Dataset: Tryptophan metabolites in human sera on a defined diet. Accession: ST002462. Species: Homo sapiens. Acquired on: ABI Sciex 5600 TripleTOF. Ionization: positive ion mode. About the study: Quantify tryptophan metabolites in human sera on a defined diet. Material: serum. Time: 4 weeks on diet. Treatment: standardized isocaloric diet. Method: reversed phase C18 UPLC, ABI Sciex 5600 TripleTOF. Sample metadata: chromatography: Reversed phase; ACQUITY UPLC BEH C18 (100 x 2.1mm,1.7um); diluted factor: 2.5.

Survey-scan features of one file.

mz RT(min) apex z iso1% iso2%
223.192 11.19 1.3e2 - - -
129.065 11.19 9.6e1 - - -
147.128 11.19 8.2e1 - - -
239.262 11.19 8.1e1 - - -
295.224 11.23 1.4e2 - - -
169.103 11.23 1.3e2 - - -
182.980 11.23 9.6e1 - - -
277.171 11.27 3.1e2 - - -
384.340 11.27 1.7e2 - - -
353.233 11.35 5.0e2 - - -
375.243 11.35 4.6e2 - - -
313.235 11.35 1.9e2 - - -
209.138 11.35 1.3e2 - - -
251.191 11.35 1.2e2 - - -
253.206 11.35 1.1e2 - - -
403.137 11.35 9.0e1 - - -
384.279 11.35 8.4e1 - - -
348.253 11.42 5.5e2 - - -
61.043 11.42 2.6e2 - - -
326.269 11.42 1.9e2 - - -
411.280 11.42 1.7e2 - - -
70.996 11.42 9.9e1 - - -
135.092 11.42 9.7e1 - - -
172.993 11.42 7.8e1 - - -
281.167 11.42 7.1e1 - - -
298.204 11.42 6.6e1 - - -
139.088 11.42 4.9e1 - - -
368.281 11.46 5.2e2 - - -
332.315 11.46 4.9e2 - - -
313.178 11.46 4.5e2 - - -
214.112 11.46 4.2e2 - - -
308.256 11.46 3.8e2 - - -
150.141 11.46 3.1e2 - - -
276.262 11.46 2.8e2 - - -
255.188 11.46 2.1e2 - - -
122.973 11.46 1.5e2 - - -
184.090 11.46 1.4e2 - - -
94.972 11.46 1.3e2 - - -
309.201 11.50 6.4e2 1 28 -
427.282 11.50 4.4e2 - - -
387.281 11.50 2.8e2 - - -
367.258 11.50 2.7e2 - - -
287.216 11.50 1.7e2 - - -
267.149 11.50 1.3e2 - - -
411.339 11.50 1.1e2 - - -
269.164 11.50 9.2e1 - - -
241.132 11.50 8.9e1 - - -
359.334 11.50 6.7e1 - - -
115.973 11.54 5.5e2 - - -
433.326 11.54 4.5e2 - - -
220.204 11.54 4.3e2 - - -
325.239 11.54 3.9e2 - - -
186.974 11.54 3.5e2 - - -
103.963 11.54 2.9e2 - - -
113.973 11.54 2.3e2 - - -
419.278 11.58 1.9e2 - - -
239.113 11.58 1.6e2 - - -
167.124 11.58 7.3e1 - - -
157.980 11.58 7.0e1 - - -
402.266 11.62 2.9e2 - - -
275.216 11.62 2.6e2 - - -
414.317 11.62 1.2e2 - - -
56.015 11.62 7.0e1 - - -
441.296 11.65 5.3e2 - - -
393.339 11.65 2.4e2 - - -
401.298 11.65 2.3e2 - - -
403.275 11.65 2.2e2 - - -
354.294 11.65 1.7e2 - - -
283.219 11.65 1.6e2 - - -
428.370 11.65 1.3e2 - - -
445.332 11.65 9.5e1 - - -
175.165 11.69 3.0e2 - - -
193.178 11.73 5.8e2 - - -
333.264 11.73 5.1e2 - - -
211.154 11.73 3.8e2 - - -
266.202 11.73 3.3e2 - - -
153.141 11.73 2.1e2 - - -
135.129 11.73 1.3e2 - - -
282.309 11.73 7.2e1 - - -
234.118 11.77 2.9e2 - - -
329.235 11.77 2.5e2 - - -
126.972 11.77 2.3e2 - - -
223.154 11.77 2.1e2 - - -
221.138 11.77 1.8e2 - - -
239.186 11.77 1.7e2 - - -
205.180 11.77 1.6e2 - - -
195.157 11.77 1.3e2 - - -
199.112 11.77 1.1e2 - - -
295.184 11.81 6.3e2 - - -
447.311 11.81 4.5e2 - - -
194.136 11.81 2.2e2 - - -
279.123 11.81 2.1e2 - - -
224.093 11.81 1.6e2 - - -
301.108 11.81 1.2e2 - - -
253.169 11.81 1.0e2 - - -
223.086 11.88 6.3e2 - - -
139.124 11.88 5.4e2 - - -
253.207 11.88 5.0e2 - - -
285.096 11.88 3.5e2 - - -
422.319 11.88 2.0e2 - - -
400.301 11.88 1.9e2 - - -
195.091 11.88 1.5e2 - - -
433.811 11.88 1.3e2 - - -
219.160 11.88 1.3e2 - - -
52.021 11.88 7.7e1 - - -
384.250 11.92 4.3e2 - - -
351.215 11.92 2.0e2 - - -
187.079 11.92 1.7e2 - - -
214.203 11.92 1.6e2 - - -
353.233 11.92 1.4e2 - - -
123.109 11.92 1.2e2 - - -
197.101 11.92 8.3e1 - - -
139.087 11.92 5.8e1 - - -
423.247 11.96 5.7e2 - - -
193.140 11.96 3.3e2 - - -
335.220 11.96 2.6e2 - - -
118.096 11.96 2.4e2 - - -
413.262 11.96 1.9e2 - - -
444.331 11.96 1.9e2 - - -
466.350 11.96 1.7e2 - - -
371.145 11.96 1.3e2 - - -
321.203 11.96 1.1e2 - - -
381.322 11.96 9.7e1 - - -
325.236 11.96 7.0e1 - - -
305.192 12.00 3.4e2 - - -
349.229 12.00 3.3e2 - - -
391.221 12.00 3.3e2 - - -
261.249 12.00 3.0e2 - - -
409.233 12.00 3.0e2 - - -
431.220 12.00 2.7e2 - - -
347.222 12.00 2.7e2 - - -
341.131 12.00 2.4e2 - - -
381.267 12.00 2.4e2 - - -
149.146 12.00 1.9e2 - - -
336.167 12.00 1.7e2 - - -
279.225 12.00 1.7e2 - - -
327.114 12.00 1.6e2 - - -
122.974 12.00 1.3e2 - - -
183.120 12.00 1.3e2 - - -
379.253 12.00 1.3e2 - - -
235.120 12.00 1.2e2 - - -
193.104 12.00 1.1e2 - - -
384.341 12.00 1.1e2 - - -
380.319 12.00 1.1e2 - - -
164.159 12.00 7.1e1 - - -
478.354 12.04 5.0e2 - - -
299.172 12.04 3.5e2 - - -
450.319 12.04 2.5e2 - - -
247.156 12.04 1.6e2 - - -
200.185 12.04 1.5e2 - - -
241.204 12.04 1.3e2 - - -
355.149 12.04 1.2e2 - - -
227.188 12.08 5.9e2 - - -
381.232 12.08 1.8e2 - - -
381.275 12.08 1.7e2 - - -
270.307 12.08 8.4e1 - - -
361.237 12.08 6.5e1 - - -
481.296 12.11 5.3e2 - - -
353.288 12.11 5.2e2 - - -
441.299 12.11 5.1e2 - - -
499.308 12.11 4.3e2 - - -
339.215 12.11 3.5e2 - - -
167.122 12.11 2.6e2 - - -
393.338 12.11 2.4e2 - - -
349.261 12.11 1.2e2 - - -
181.103 12.11 1.1e2 - - -
222.175 12.11 8.3e1 - - -
261.172 12.15 4.8e2 - - -
221.176 12.15 4.6e2 - - -
277.246 12.15 4.0e2 - - -
239.114 12.15 2.2e2 - - -
107.094 12.15 1.1e2 - - -
84.051 12.15 1.1e2 - - -
369.229 12.19 6.4e2 - - -
378.287 12.19 2.1e2 - - -
379.290 12.19 1.5e2 - - -
187.079 12.19 1.3e2 - - -
295.223 12.19 1.3e2 - - -
163.091 12.19 7.3e1 - - -
241.134 12.23 3.9e2 - - -
279.260 12.23 3.2e2 - - -
267.187 12.23 2.6e2 - - -
251.210 12.23 2.0e2 - - -
290.239 12.23 1.9e2 - - -
311.182 12.23 1.7e2 - - -
274.205 12.23 1.3e2 - - -
209.137 12.23 9.6e1 - - -
121.111 12.27 4.6e2 - - -
381.327 12.27 4.0e2 - - -
370.299 12.27 3.2e2 - - -
398.356 12.27 2.8e2 - - -
427.280 12.27 2.7e2 - - -
396.317 12.27 2.6e2 - - -
241.277 12.27 1.8e2 - - -
383.339 12.27 1.8e2 - - -
307.185 12.27 1.7e2 - - -
326.269 12.27 1.6e2 - - -
97.961 12.27 1.4e2 - - -
165.106 12.27 1.2e2 - - -
327.249 12.27 1.2e2 - - -
